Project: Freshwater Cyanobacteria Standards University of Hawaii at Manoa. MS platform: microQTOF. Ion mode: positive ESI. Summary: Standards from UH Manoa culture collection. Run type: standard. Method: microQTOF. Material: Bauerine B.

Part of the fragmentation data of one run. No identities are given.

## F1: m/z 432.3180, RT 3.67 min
**faint, 0-10%** 396.3422, 339.1542, 254.9683, 382.0965, 310.1199, 161.1346, 230.0024, 242.1659, 250.0053
**intense, 30-100%** 432.3178

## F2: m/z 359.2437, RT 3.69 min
**moderate, 10-30%** 318.2049, 311.0815, 256.9672, 357.2146, 250.9839, 252.9975, 341.0351, 356.3657, 185.1156
**intense, 30-100%** 359.2459

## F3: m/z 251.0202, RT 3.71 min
**faint, 0-10%** 216.0494, 215.0426, 201.0253
**moderate, 10-30%** 236.9988
**intense, 30-100%** 235.9964, 251.0200, 237.9937

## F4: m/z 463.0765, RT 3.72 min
**faint, 0-10%** 384.0909
**moderate, 10-30%** 449.0517, 430.1006, 429.1016, 450.0560, 447.0479
**intense, 30-100%** 463.0746, 428.1051, 448.0513, 427.0985

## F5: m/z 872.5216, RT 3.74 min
**faint, 0-10%** 621.3857, 390.2649, 253.0151, 251.0172, 262.1430, 320.1879, 427.1893, 841.5008
**moderate, 10-30%** 620.3802
**intense, 30-100%** 872.5206

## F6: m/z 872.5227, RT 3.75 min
**faint, 0-10%** 251.0176, 253.0160, 320.1906, 621.3839, 323.1724, 391.2719, 398.3659, 534.7348
**moderate, 10-30%** 620.3829
**intense, 30-100%** 872.5219

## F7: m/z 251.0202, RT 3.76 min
**faint, 0-10%** 236.9981, 215.0424, 201.0255
**moderate, 10-30%** 216.0492
**intense, 30-100%** 235.9963, 251.0204, 237.9931

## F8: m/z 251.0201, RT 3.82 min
**faint, 0-10%** 236.9985, 201.0259, 215.0428
**moderate, 10-30%** 216.0494
**intense, 30-100%** 235.9962, 251.0202, 237.9933

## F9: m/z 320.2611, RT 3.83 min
**moderate, 10-30%** 278.1927, 232.0176, 254.9174, 317.1936, 253.2003, 268.0170, 318.1935, 289.2188, 305.0622
**intense, 30-100%** 320.2654

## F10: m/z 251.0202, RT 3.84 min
**faint, 0-10%** 215.0413, 201.0253
**moderate, 10-30%** 216.0489, 236.9979
**intense, 30-100%** 235.9962, 251.0199, 237.9928

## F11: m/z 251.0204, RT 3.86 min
**faint, 0-10%** 215.0415, 201.0251
**moderate, 10-30%** 216.0492, 236.9977
**intense, 30-100%** 235.9964, 251.0198, 237.9930

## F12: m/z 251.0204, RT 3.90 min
**faint, 0-10%** 215.0417, 201.0257
**moderate, 10-30%** 216.0490, 236.9976
**intense, 30-100%** 235.9966, 251.0198, 237.9930

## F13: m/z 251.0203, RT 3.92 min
**faint, 0-10%** 215.0416, 201.0260
**moderate, 10-30%** 216.0484, 236.9982
**intense, 30-100%** 235.9962, 251.0197, 237.9927

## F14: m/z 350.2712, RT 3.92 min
**faint, 0-10%** 235.2133, 251.0142, 297.0877, 249.0185, 235.9960, 243.0694
**moderate, 10-30%** 253.0076, 327.0553, 309.3413
**intense, 30-100%** 350.2701

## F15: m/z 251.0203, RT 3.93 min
**faint, 0-10%** 215.0424, 201.0257
**moderate, 10-30%** 216.0503, 236.9986
**intense, 30-100%** 235.9961, 251.0196, 237.9925

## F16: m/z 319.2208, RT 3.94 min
**faint, 0-10%** 221.1282, 316.2407, 195.0098, 268.0066, 220.9671, 278.0120, 255.2330
**intense, 30-100%** 319.2210

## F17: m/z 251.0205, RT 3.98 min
**faint, 0-10%** 236.9974, 215.0422, 201.0255
**moderate, 10-30%** 216.0497
**intense, 30-100%** 235.9958, 251.0197, 237.9924

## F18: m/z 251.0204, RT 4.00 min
**faint, 0-10%** 215.0413, 201.0256
**moderate, 10-30%** 236.9986, 216.0500
**intense, 30-100%** 235.9962, 251.0197, 237.9928

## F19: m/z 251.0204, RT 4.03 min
**faint, 0-10%** 201.0260, 215.0423, 238.9939
**moderate, 10-30%** 216.0498, 236.9975
**intense, 30-100%** 235.9959, 251.0197, 237.9925

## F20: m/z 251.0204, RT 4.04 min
**faint, 0-10%** 215.0429, 201.0265
**moderate, 10-30%** 216.0494, 236.9982
**intense, 30-100%** 235.9962, 251.0199, 237.9930

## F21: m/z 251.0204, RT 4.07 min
**faint, 0-10%** 236.9982, 215.0421, 201.0252
**moderate, 10-30%** 216.0494
**intense, 30-100%** 235.9958, 251.0195, 237.9928

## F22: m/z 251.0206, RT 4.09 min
**faint, 0-10%** 215.0412, 201.0251
**moderate, 10-30%** 216.0499, 236.9974
**intense, 30-100%** 235.9961, 251.0197, 237.9926

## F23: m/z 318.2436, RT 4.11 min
**faint, 0-10%** 316.2861, 283.9528, 262.3185, 250.8930, 303.9638
**moderate, 10-30%** 305.9201, 196.1151, 235.1546, 303.0171
**intense, 30-100%** 318.2468

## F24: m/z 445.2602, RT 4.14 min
**faint, 0-10%** 301.1492, 413.2082, 366.1429, 272.1444, 243.0992, 317.3640, 327.9089, 443.2479
**moderate, 10-30%** 333.1323
**intense, 30-100%** 445.2589

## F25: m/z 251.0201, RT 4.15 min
**faint, 0-10%** 215.0400, 201.0280, 238.9947
**moderate, 10-30%** 216.0502, 236.9977
**intense, 30-100%** 235.9951, 251.0195, 237.9922

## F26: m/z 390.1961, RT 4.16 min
**faint, 0-10%** 319.2404, 229.9154, 177.0361, 251.0040, 262.0191, 324.0304, 388.2921, 267.9440
**moderate, 10-30%** 390.1954
**intense, 30-100%** 318.2436

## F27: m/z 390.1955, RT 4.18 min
**moderate, 10-30%** 319.2471, 236.1625, 354.2269, 305.1548, 153.9980, 356.2174, 215.0379
**intense, 30-100%** 318.2458, 388.2959, 251.0164

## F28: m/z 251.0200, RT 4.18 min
**faint, 0-10%** 201.0267, 215.0421, 218.0465
**moderate, 10-30%** 216.0494, 236.9987
**intense, 30-100%** 235.9959, 251.0196, 237.9926

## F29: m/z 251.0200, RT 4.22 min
**faint, 0-10%** 201.0262, 215.0412
**moderate, 10-30%** 236.9990, 216.0491
**intense, 30-100%** 235.9953, 251.0198, 237.9924

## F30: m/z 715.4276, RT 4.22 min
**moderate, 10-30%** 284.1602, 359.2061, 254.1497, 401.2502, 208.1035
**intense, 30-100%** 177.0938, 283.1546, 325.2011, 253.1442, 207.1060
